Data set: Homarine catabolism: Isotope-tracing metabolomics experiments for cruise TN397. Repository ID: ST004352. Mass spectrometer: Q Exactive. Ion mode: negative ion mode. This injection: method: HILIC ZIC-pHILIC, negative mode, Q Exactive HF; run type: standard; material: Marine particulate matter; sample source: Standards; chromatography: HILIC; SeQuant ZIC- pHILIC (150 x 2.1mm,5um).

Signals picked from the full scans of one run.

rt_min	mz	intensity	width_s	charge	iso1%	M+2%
22.53	121.0591	5.5e4	61	-	-	-
22.53	205.1596	4.3e4	19	-	-	-
22.53	187.0734	4.2e4	10	-	-	-
22.53	110.0369	4.2e4	7	-	-	-
22.53	199.0735	4.0e4	42	-	-	-
22.53	132.0388	4.0e4	7	-	-	-
22.55	68.0243	6.1e4	44	-	-	-
22.56	207.9529	3.9e4	6	-	-	-
22.58	108.0557	1.5e5	78	-	-	-
22.58	139.0140	4.6e4	11	-	-	-
22.58	213.0890	4.4e4	7	-	-	-
22.58	241.0846	4.1e4	7	-	-	-
22.58	263.9121	3.8e4	5	-	-	-
22.59	141.0007	5.9e4	85	-	-	-
22.59	82.9599	5.8e4	41	-	-	-
22.61	88.0393	4.0e4	14	-	-	-
22.61	240.0894	3.9e4	7	-	-	-
22.62	103.0390	1.9e5	48	-	-	-
22.62	146.0464	4.6e4	28	-	-	-
22.62	246.0998	4.3e4	22	-	-	-
22.65	61.0018	1.3e5	3	-	-	-
22.67	61.0175	4.0e5	18	-	-	-
22.67	174.9404	4.8e4	9	-	-	-
22.67	243.1001	3.9e4	14	-	-	-
22.69	61.9982	1.3e5	45	-	-	-
22.69	131.9907	4.0e4	7	-	-	-
22.69	144.9746	3.8e4	6	-	-	-
22.70	220.0839	5.0e4	17	-	-	-
22.70	213.0893	4.6e4	13	-	-	-
22.70	103.0292	4.5e4	8	-	-	-
22.72	80.0243	5.9e4	23	-	-	-
22.72	125.0711	5.1e4	33	-	-	-
22.72	176.0654	3.8e4	23	-	-	-
22.73	230.1048	4.2e4	5	-	-	-
22.73	156.9077	4.1e4	21	-	-	-
22.73	119.0435	3.8e4	17	-	-	-
22.75	228.0891	9.7e4	26	-	-	-
22.75	229.0845	5.9e4	54	-	-	-
22.77	61.0269	7.9e4	12	-	-	-
22.78	84.0444	5.7e4	49	-	-	-
